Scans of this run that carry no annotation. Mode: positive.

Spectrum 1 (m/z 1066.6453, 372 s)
m/z: 724.4658; abundance: 22
m/z: 1044.6606; abundance: 57
m/z: 1046.6749; abundance: 17
m/z: 1048.6295; abundance: 71
m/z: 1049.6350; abundance: 44
m/z: 1050.6382; abundance: 20
m/z: 1062.6366; abundance: 17
m/z: 1062.6782; abundance: 24
m/z: 1063.6350; abundance: 15
m/z: 1066.6434; abundance: 1000

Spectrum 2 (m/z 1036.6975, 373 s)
m/z: 227.1611; abundance: 271
m/z: 328.1774; abundance: 202
m/z: 352.2407; abundance: 242
m/z: 441.2662; abundance: 441
m/z: 465.3290; abundance: 210
m/z: 483.3399; abundance: 289
m/z: 596.4263; abundance: 274
m/z: 685.4507; abundance: 1000
m/z: 686.4545; abundance: 374
m/z: 1036.6970; abundance: 991

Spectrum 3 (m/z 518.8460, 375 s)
m/z: 86.0696; abundance: 758
m/z: 102.0305; abundance: 335
m/z: 199.1633; abundance: 793
m/z: 201.1059; abundance: 482
m/z: 227.1597; abundance: 1000
m/z: 328.1777; abundance: 469
m/z: 342.1932; abundance: 360
m/z: 352.2400; abundance: 518
m/z: 370.2523; abundance: 358
m/z: 441.2669; abundance: 424

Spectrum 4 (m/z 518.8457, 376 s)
m/z: 86.0693; abundance: 716
m/z: 102.0298; abundance: 305
m/z: 199.1641; abundance: 642
m/z: 201.1072; abundance: 651
m/z: 227.1603; abundance: 1000
m/z: 229.1033; abundance: 298
m/z: 328.1767; abundance: 508
m/z: 352.2393; abundance: 467
m/z: 370.2533; abundance: 297
m/z: 441.2660; abundance: 617

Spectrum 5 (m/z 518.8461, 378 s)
m/z: 84.0175; abundance: 272
m/z: 86.0694; abundance: 594
m/z: 199.1641; abundance: 577
m/z: 201.1058; abundance: 507
m/z: 227.1602; abundance: 1000
m/z: 229.1041; abundance: 312
m/z: 328.1779; abundance: 442
m/z: 342.1944; abundance: 579
m/z: 352.2411; abundance: 430
m/z: 441.2682; abundance: 463

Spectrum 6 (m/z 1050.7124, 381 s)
m/z: 227.1608; abundance: 291
m/z: 342.1932; abundance: 394
m/z: 352.2405; abundance: 274
m/z: 455.2814; abundance: 559
m/z: 483.3393; abundance: 335
m/z: 596.4246; abundance: 310
m/z: 699.4659; abundance: 1000
m/z: 700.4690; abundance: 378
m/z: 1046.6699; abundance: 541
m/z: 1050.7124; abundance: 883

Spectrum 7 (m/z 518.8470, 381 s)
m/z: 86.0690; abundance: 208
m/z: 199.1629; abundance: 96
m/z: 227.1603; abundance: 232
m/z: 228.1642; abundance: 94
m/z: 245.1690; abundance: 117
m/z: 352.2396; abundance: 81
m/z: 353.2413; abundance: 77
m/z: 441.2682; abundance: 149
m/z: 485.3004; abundance: 87
m/z: 517.3252; abundance: 1000

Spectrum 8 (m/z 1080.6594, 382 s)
m/z: 1058.6833; abundance: 46
m/z: 1059.6970; abundance: 36
m/z: 1062.6519; abundance: 46
m/z: 1063.6605; abundance: 32
m/z: 1064.6494; abundance: 17
m/z: 1072.6932; abundance: 44
m/z: 1073.7050; abundance: 22
m/z: 1076.7058; abundance: 62
m/z: 1077.6772; abundance: 15
m/z: 1080.6613; abundance: 1000

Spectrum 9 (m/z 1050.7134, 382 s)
m/z: 227.1608; abundance: 341
m/z: 342.1949; abundance: 430
m/z: 352.2405; abundance: 269
m/z: 455.2824; abundance: 549
m/z: 465.3275; abundance: 250
m/z: 483.3391; abundance: 328
m/z: 596.4261; abundance: 345
m/z: 699.4664; abundance: 1000
m/z: 700.4687; abundance: 394
m/z: 1050.7112; abundance: 870

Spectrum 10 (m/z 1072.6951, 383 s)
m/z: 1058.6846; abundance: 15
m/z: 1059.6758; abundance: 10
m/z: 1068.6556; abundance: 6
m/z: 1072.6949; abundance: 1000

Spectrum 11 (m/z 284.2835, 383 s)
m/z: 88.0502; abundance: 81
m/z: 107.0599; abundance: 99
m/z: 116.0810; abundance: 54
m/z: 284.2832; abundance: 1000

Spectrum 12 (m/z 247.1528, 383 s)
m/z: 83.0337; abundance: 36
m/z: 107.0348; abundance: 106
m/z: 120.0581; abundance: 146
m/z: 124.0634; abundance: 1000
m/z: 125.0660; abundance: 41
m/z: 148.0670; abundance: 368
m/z: 154.0529; abundance: 54
m/z: 165.0920; abundance: 52
m/z: 172.0896; abundance: 37

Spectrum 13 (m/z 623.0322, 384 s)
m/z: 331.9452; abundance: 144
m/z: 393.9646; abundance: 239
m/z: 413.9716; abundance: 161
m/z: 415.9667; abundance: 131
m/z: 455.9831; abundance: 208
m/z: 475.9907; abundance: 232
m/z: 477.9858; abundance: 396
m/z: 540.0048; abundance: 1000
m/z: 558.0155; abundance: 334
m/z: 623.0319; abundance: 828

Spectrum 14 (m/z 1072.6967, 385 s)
m/z: 828.5179; abundance: 7
m/z: 1058.6809; abundance: 40
m/z: 1059.6824; abundance: 21
m/z: 1060.6908; abundance: 8
m/z: 1068.6433; abundance: 6
m/z: 1072.6963; abundance: 1000

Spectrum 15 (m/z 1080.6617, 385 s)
m/z: 729.4047; abundance: 14
m/z: 1058.6896; abundance: 26
m/z: 1059.6782; abundance: 21
m/z: 1060.6925; abundance: 20
m/z: 1062.6504; abundance: 72
m/z: 1063.6501; abundance: 31
m/z: 1072.6825; abundance: 16
m/z: 1076.7054; abundance: 28
m/z: 1077.7118; abundance: 16
m/z: 1080.6614; abundance: 1000

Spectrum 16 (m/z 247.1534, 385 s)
m/z: 103.0251; abundance: 40
m/z: 107.0344; abundance: 65
m/z: 120.0579; abundance: 101
m/z: 124.0632; abundance: 1000
m/z: 125.0671; abundance: 49
m/z: 148.0659; abundance: 185
m/z: 154.0541; abundance: 62
m/z: 165.0919; abundance: 81

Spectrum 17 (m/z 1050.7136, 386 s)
m/z: 227.1611; abundance: 344
m/z: 328.1771; abundance: 246
m/z: 366.2578; abundance: 264
m/z: 441.2663; abundance: 462
m/z: 479.3447; abundance: 219
m/z: 497.3559; abundance: 303
m/z: 610.4423; abundance: 302
m/z: 685.4510; abundance: 1000
m/z: 686.4548; abundance: 392
m/z: 1050.7131; abundance: 953

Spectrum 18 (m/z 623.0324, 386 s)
m/z: 331.9451; abundance: 131
m/z: 393.9640; abundance: 253
m/z: 413.9706; abundance: 172
m/z: 415.9667; abundance: 142
m/z: 455.9827; abundance: 206
m/z: 475.9895; abundance: 242
m/z: 477.9851; abundance: 383
m/z: 540.0036; abundance: 1000
m/z: 558.0153; abundance: 302
m/z: 623.0310; abundance: 897

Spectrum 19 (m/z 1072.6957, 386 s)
m/z: 828.5146; abundance: 5
m/z: 1058.6788; abundance: 18
m/z: 1059.6792; abundance: 13
m/z: 1072.6942; abundance: 1000

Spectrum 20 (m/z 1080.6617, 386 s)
m/z: 738.4829; abundance: 16
m/z: 1058.6750; abundance: 54
m/z: 1059.6769; abundance: 38
m/z: 1060.6785; abundance: 17
m/z: 1062.6527; abundance: 68
m/z: 1063.6537; abundance: 28
m/z: 1072.6914; abundance: 35
m/z: 1073.6896; abundance: 21
m/z: 1076.7115; abundance: 50
m/z: 1080.6610; abundance: 1000

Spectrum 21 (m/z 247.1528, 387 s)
m/z: 98.0343; abundance: 45
m/z: 107.0366; abundance: 65
m/z: 120.0569; abundance: 128
m/z: 124.0639; abundance: 1000
m/z: 148.0670; abundance: 228
m/z: 154.0537; abundance: 100
m/z: 165.0931; abundance: 115

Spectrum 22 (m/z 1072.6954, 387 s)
m/z: 1058.6799; abundance: 11
m/z: 1059.6816; abundance: 5
m/z: 1072.6947; abundance: 1000

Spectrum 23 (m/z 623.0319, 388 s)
m/z: 331.9453; abundance: 124
m/z: 393.9641; abundance: 234
m/z: 413.9707; abundance: 149
m/z: 415.9662; abundance: 144
m/z: 455.9826; abundance: 199
m/z: 475.9898; abundance: 234
m/z: 477.9851; abundance: 398
m/z: 540.0041; abundance: 1000
m/z: 558.0154; abundance: 318
m/z: 623.0319; abundance: 842

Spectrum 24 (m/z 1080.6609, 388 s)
m/z: 1058.6870; abundance: 73
m/z: 1059.6866; abundance: 46
m/z: 1060.6816; abundance: 18
m/z: 1062.6498; abundance: 37
m/z: 1063.6527; abundance: 30
m/z: 1072.6954; abundance: 76
m/z: 1073.7042; abundance: 40
m/z: 1076.7084; abundance: 62
m/z: 1077.7145; abundance: 25
m/z: 1080.6603; abundance: 1000

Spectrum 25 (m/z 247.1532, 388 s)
m/z: 107.0365; abundance: 70
m/z: 120.0575; abundance: 113
m/z: 124.0637; abundance: 1000
m/z: 125.0666; abundance: 68
m/z: 148.0658; abundance: 181
m/z: 149.0669; abundance: 47
m/z: 154.0534; abundance: 98
m/z: 165.0927; abundance: 120

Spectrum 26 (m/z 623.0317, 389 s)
m/z: 331.9451; abundance: 124
m/z: 393.9638; abundance: 251
m/z: 413.9710; abundance: 156
m/z: 415.9669; abundance: 132
m/z: 455.9837; abundance: 216
m/z: 475.9890; abundance: 224
m/z: 477.9858; abundance: 365
m/z: 540.0039; abundance: 1000
m/z: 558.0154; abundance: 375
m/z: 623.0314; abundance: 890

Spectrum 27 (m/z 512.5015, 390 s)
m/z: 102.0667; abundance: 57
m/z: 228.2167; abundance: 60
m/z: 256.2506; abundance: 1000
m/z: 257.2559; abundance: 148
m/z: 274.2649; abundance: 131
m/z: 283.2513; abundance: 650
m/z: 284.2548; abundance: 116
m/z: 311.2891; abundance: 94
m/z: 509.3023; abundance: 54
m/z: 512.5029; abundance: 443

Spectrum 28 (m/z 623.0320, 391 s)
m/z: 331.9454; abundance: 128
m/z: 393.9643; abundance: 271
m/z: 413.9709; abundance: 170
m/z: 415.9672; abundance: 133
m/z: 455.9848; abundance: 209
m/z: 475.9903; abundance: 236
m/z: 477.9858; abundance: 363
m/z: 540.0043; abundance: 1000
m/z: 558.0154; abundance: 351
m/z: 623.0319; abundance: 844

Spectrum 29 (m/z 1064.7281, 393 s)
m/z: 227.1612; abundance: 238
m/z: 342.1936; abundance: 218
m/z: 441.2696; abundance: 252
m/z: 624.4581; abundance: 267
m/z: 685.4510; abundance: 733
m/z: 686.4508; abundance: 232
m/z: 699.4672; abundance: 272
m/z: 1060.6876; abundance: 1000
m/z: 1061.6924; abundance: 448
m/z: 1064.7256; abundance: 755

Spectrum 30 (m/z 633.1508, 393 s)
m/z: 184.8762; abundance: 44
m/z: 299.0566; abundance: 29
m/z: 355.0619; abundance: 27
m/z: 631.4468; abundance: 30
m/z: 631.4878; abundance: 31
m/z: 633.1500; abundance: 1000

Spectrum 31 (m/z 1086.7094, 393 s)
m/z: 707.4302; abundance: 8
m/z: 1082.6597; abundance: 15
m/z: 1083.6702; abundance: 9
m/z: 1086.7141; abundance: 1000

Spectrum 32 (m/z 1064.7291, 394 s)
m/z: 227.1607; abundance: 273
m/z: 441.2670; abundance: 460
m/z: 493.3611; abundance: 201
m/z: 511.3709; abundance: 304
m/z: 624.4556; abundance: 257
m/z: 685.4509; abundance: 1000
m/z: 686.4549; abundance: 348
m/z: 723.5315; abundance: 195
m/z: 1060.6844; abundance: 371
m/z: 1064.7295; abundance: 832

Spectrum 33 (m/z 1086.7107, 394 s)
m/z: 1082.6746; abundance: 15
m/z: 1086.7117; abundance: 1000

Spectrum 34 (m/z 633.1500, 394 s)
m/z: 167.0347; abundance: 22
m/z: 184.8725; abundance: 22
m/z: 223.0474; abundance: 34
m/z: 225.0376; abundance: 21
m/z: 355.0654; abundance: 23
m/z: 357.0588; abundance: 54
m/z: 630.5192; abundance: 22
m/z: 631.4198; abundance: 26
m/z: 631.4516; abundance: 49
m/z: 633.1499; abundance: 1000

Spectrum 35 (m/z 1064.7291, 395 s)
m/z: 227.1611; abundance: 236
m/z: 328.1763; abundance: 221
m/z: 380.2714; abundance: 254
m/z: 398.2836; abundance: 220
m/z: 441.2668; abundance: 505
m/z: 511.3713; abundance: 293
m/z: 624.4592; abundance: 253
m/z: 685.4502; abundance: 1000
m/z: 686.4558; abundance: 348
m/z: 1064.7295; abundance: 846

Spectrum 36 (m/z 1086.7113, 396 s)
m/z: 707.4352; abundance: 5
m/z: 973.6438; abundance: 8
m/z: 1082.6957; abundance: 6
m/z: 1086.7102; abundance: 1000

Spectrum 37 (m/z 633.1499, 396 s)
m/z: 181.0657; abundance: 35
m/z: 223.0493; abundance: 36
m/z: 225.0268; abundance: 45
m/z: 237.0946; abundance: 45
m/z: 301.0470; abundance: 41
m/z: 334.2289; abundance: 36
m/z: 357.0638; abundance: 51
m/z: 631.4437; abundance: 80
m/z: 631.4872; abundance: 57
m/z: 633.1509; abundance: 1000

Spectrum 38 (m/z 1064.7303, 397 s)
m/z: 227.1601; abundance: 293
m/z: 328.1768; abundance: 344
m/z: 380.2732; abundance: 264
m/z: 441.2673; abundance: 472
m/z: 511.3712; abundance: 277
m/z: 624.4593; abundance: 298
m/z: 685.4503; abundance: 1000
m/z: 686.4516; abundance: 414
m/z: 1060.6876; abundance: 315
m/z: 1064.7264; abundance: 708

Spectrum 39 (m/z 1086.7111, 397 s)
m/z: 1082.6696; abundance: 25
m/z: 1083.6639; abundance: 13
m/z: 1086.7100; abundance: 1000

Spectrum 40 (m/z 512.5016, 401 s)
m/z: 184.8710; abundance: 99
m/z: 228.2180; abundance: 112
m/z: 256.2495; abundance: 1000
m/z: 257.2558; abundance: 203
m/z: 274.2621; abundance: 131
m/z: 283.2508; abundance: 993
m/z: 284.2568; abundance: 129
m/z: 510.3381; abundance: 201
m/z: 510.8416; abundance: 116
m/z: 512.5006; abundance: 647

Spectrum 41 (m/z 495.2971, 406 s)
m/z: 121.0403; abundance: 20
m/z: 137.0352; abundance: 22
m/z: 184.8692; abundance: 42
m/z: 211.0779; abundance: 22
m/z: 251.1087; abundance: 20
m/z: 441.2031; abundance: 45
m/z: 493.2390; abundance: 32
m/z: 495.2971; abundance: 1000

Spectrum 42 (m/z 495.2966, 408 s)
m/z: 179.0866; abundance: 42
m/z: 184.8710; abundance: 81
m/z: 209.1137; abundance: 38
m/z: 235.1142; abundance: 53
m/z: 251.0340; abundance: 44
m/z: 347.1751; abundance: 50
m/z: 493.2269; abundance: 66
m/z: 493.2628; abundance: 66
m/z: 495.2961; abundance: 1000

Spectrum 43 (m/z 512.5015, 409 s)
m/z: 184.8720; abundance: 88
m/z: 228.2182; abundance: 130
m/z: 256.2502; abundance: 1000
m/z: 257.2540; abundance: 175
m/z: 274.2600; abundance: 166
m/z: 283.2518; abundance: 844
m/z: 284.2599; abundance: 165
m/z: 295.1402; abundance: 65
m/z: 510.3464; abundance: 64
m/z: 512.5040; abundance: 585

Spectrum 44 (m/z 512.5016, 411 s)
m/z: 184.8684; abundance: 72
m/z: 193.0667; abundance: 70
m/z: 228.2183; abundance: 166
m/z: 256.2499; abundance: 1000
m/z: 257.2542; abundance: 211
m/z: 274.2613; abundance: 70
m/z: 283.2516; abundance: 915
m/z: 284.2542; abundance: 228
m/z: 311.2773; abundance: 92
m/z: 512.4991; abundance: 537

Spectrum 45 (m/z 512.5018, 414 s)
m/z: 184.8716; abundance: 65
m/z: 253.1299; abundance: 79
m/z: 256.2510; abundance: 1000
m/z: 257.2543; abundance: 151
m/z: 283.2530; abundance: 873
m/z: 284.2536; abundance: 156
m/z: 509.2576; abundance: 78
m/z: 509.3103; abundance: 266
m/z: 510.3187; abundance: 135
m/z: 512.4993; abundance: 458

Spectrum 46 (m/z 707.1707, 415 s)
m/z: 184.8715; abundance: 25
m/z: 286.0053; abundance: 23
m/z: 355.0655; abundance: 22
m/z: 495.2643; abundance: 35
m/z: 551.3261; abundance: 43
m/z: 607.3910; abundance: 19
m/z: 663.4520; abundance: 55
m/z: 705.3815; abundance: 18
m/z: 705.4768; abundance: 20
m/z: 707.1694; abundance: 1000

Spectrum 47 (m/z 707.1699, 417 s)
m/z: 311.2856; abundance: 69
m/z: 495.2627; abundance: 155
m/z: 551.3341; abundance: 129
m/z: 552.3381; abundance: 76
m/z: 607.3842; abundance: 69
m/z: 608.3920; abundance: 81
m/z: 663.4577; abundance: 54
m/z: 705.3634; abundance: 66
m/z: 705.5099; abundance: 120
m/z: 707.1674; abundance: 1000

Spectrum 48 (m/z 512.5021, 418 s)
m/z: 184.8740; abundance: 91
m/z: 209.0613; abundance: 73
m/z: 256.2498; abundance: 1000
m/z: 257.2566; abundance: 256
m/z: 274.2606; abundance: 114
m/z: 283.2527; abundance: 896
m/z: 284.2539; abundance: 144
m/z: 509.2471; abundance: 86
m/z: 510.3160; abundance: 77
m/z: 512.4999; abundance: 497

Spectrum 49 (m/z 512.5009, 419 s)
m/z: 88.0499; abundance: 75
m/z: 228.2170; abundance: 93
m/z: 256.2488; abundance: 1000
m/z: 257.2496; abundance: 169
m/z: 274.2603; abundance: 142
m/z: 283.2521; abundance: 964
m/z: 284.2551; abundance: 200
m/z: 311.2854; abundance: 80
m/z: 510.2596; abundance: 78
m/z: 512.5021; abundance: 623

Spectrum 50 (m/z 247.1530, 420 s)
m/z: 83.0343; abundance: 43
m/z: 107.0358; abundance: 96
m/z: 120.0585; abundance: 20
m/z: 124.0641; abundance: 1000
m/z: 125.0671; abundance: 62
m/z: 148.0662; abundance: 293
m/z: 149.0686; abundance: 26
m/z: 154.0555; abundance: 20
m/z: 165.0931; abundance: 122
m/z: 189.0965; abundance: 23

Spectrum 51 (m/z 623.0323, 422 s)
m/z: 331.9444; abundance: 139
m/z: 393.9644; abundance: 247
m/z: 413.9713; abundance: 148
m/z: 415.9685; abundance: 135
m/z: 455.9821; abundance: 216
m/z: 475.9895; abundance: 229
m/z: 477.9861; abundance: 354
m/z: 540.0040; abundance: 1000
m/z: 558.0156; abundance: 299
m/z: 623.0316; abundance: 811

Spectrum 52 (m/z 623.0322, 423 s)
m/z: 331.9449; abundance: 144
m/z: 393.9641; abundance: 247
m/z: 413.9709; abundance: 166
m/z: 415.9666; abundance: 137
m/z: 455.9819; abundance: 216
m/z: 475.9904; abundance: 235
m/z: 477.9854; abundance: 377
m/z: 540.0043; abundance: 1000
m/z: 558.0143; abundance: 358
m/z: 623.0323; abundance: 796

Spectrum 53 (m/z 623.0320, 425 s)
m/z: 331.9455; abundance: 121
m/z: 393.9634; abundance: 266
m/z: 413.9713; abundance: 144
m/z: 415.9657; abundance: 126
m/z: 455.9822; abundance: 195
m/z: 475.9886; abundance: 223
m/z: 477.9854; abundance: 375
m/z: 540.0036; abundance: 1000
m/z: 558.0148; abundance: 316
m/z: 623.0310; abundance: 820

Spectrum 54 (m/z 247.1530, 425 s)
m/z: 83.0328; abundance: 57
m/z: 103.0283; abundance: 20
m/z: 107.0358; abundance: 115
m/z: 120.0581; abundance: 36
m/z: 124.0637; abundance: 1000
m/z: 125.0674; abundance: 54
m/z: 148.0667; abundance: 194
m/z: 154.0523; abundance: 29
m/z: 165.0953; abundance: 81
m/z: 190.0835; abundance: 18

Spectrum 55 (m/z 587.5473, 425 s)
m/z: 437.1971; abundance: 10
m/z: 519.2612; abundance: 40
m/z: 520.2560; abundance: 17
m/z: 529.4542; abundance: 13
m/z: 558.0203; abundance: 24
m/z: 585.3843; abundance: 9
m/z: 585.4341; abundance: 26
m/z: 587.5469; abundance: 1000

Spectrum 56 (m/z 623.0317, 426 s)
m/z: 331.9442; abundance: 132
m/z: 393.9641; abundance: 266
m/z: 413.9713; abundance: 167
m/z: 415.9670; abundance: 142
m/z: 455.9832; abundance: 222
m/z: 475.9900; abundance: 215
m/z: 477.9862; abundance: 399
m/z: 540.0040; abundance: 1000
m/z: 558.0148; abundance: 364
m/z: 623.0324; abundance: 873

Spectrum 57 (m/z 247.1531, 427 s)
m/z: 83.0338; abundance: 45
m/z: 107.0357; abundance: 110
m/z: 120.0586; abundance: 30
m/z: 124.0639; abundance: 1000
m/z: 125.0678; abundance: 75
m/z: 148.0660; abundance: 297
m/z: 149.0749; abundance: 24
m/z: 154.0520; abundance: 63
m/z: 165.0951; abundance: 81
m/z: 189.0975; abundance: 18

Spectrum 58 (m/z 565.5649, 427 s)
m/z: 281.2841; abundance: 259
m/z: 282.2673; abundance: 906
m/z: 283.2708; abundance: 240
m/z: 284.2827; abundance: 105
m/z: 299.2964; abundance: 179
m/z: 309.3138; abundance: 172
m/z: 310.3011; abundance: 1000
m/z: 311.3024; abundance: 191
m/z: 312.3150; abundance: 98
m/z: 327.3258; abundance: 170

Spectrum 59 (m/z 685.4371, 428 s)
m/z: 685.4369; abundance: 1000

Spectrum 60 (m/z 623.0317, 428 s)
m/z: 351.9513; abundance: 99
m/z: 393.9651; abundance: 244
m/z: 413.9718; abundance: 160
m/z: 415.9683; abundance: 133
m/z: 455.9835; abundance: 211
m/z: 475.9907; abundance: 231
m/z: 477.9854; abundance: 374
m/z: 540.0037; abundance: 1000
m/z: 558.0153; abundance: 339
m/z: 623.0315; abundance: 881

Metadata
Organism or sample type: Staphylococcus sp.
Instrument: impact HD
Preparation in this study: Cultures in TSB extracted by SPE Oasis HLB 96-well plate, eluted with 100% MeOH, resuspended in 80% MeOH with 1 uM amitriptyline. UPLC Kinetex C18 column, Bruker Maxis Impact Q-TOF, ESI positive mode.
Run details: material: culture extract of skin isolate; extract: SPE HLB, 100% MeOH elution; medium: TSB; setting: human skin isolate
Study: Human Skin Microbiome Isolates
Tags: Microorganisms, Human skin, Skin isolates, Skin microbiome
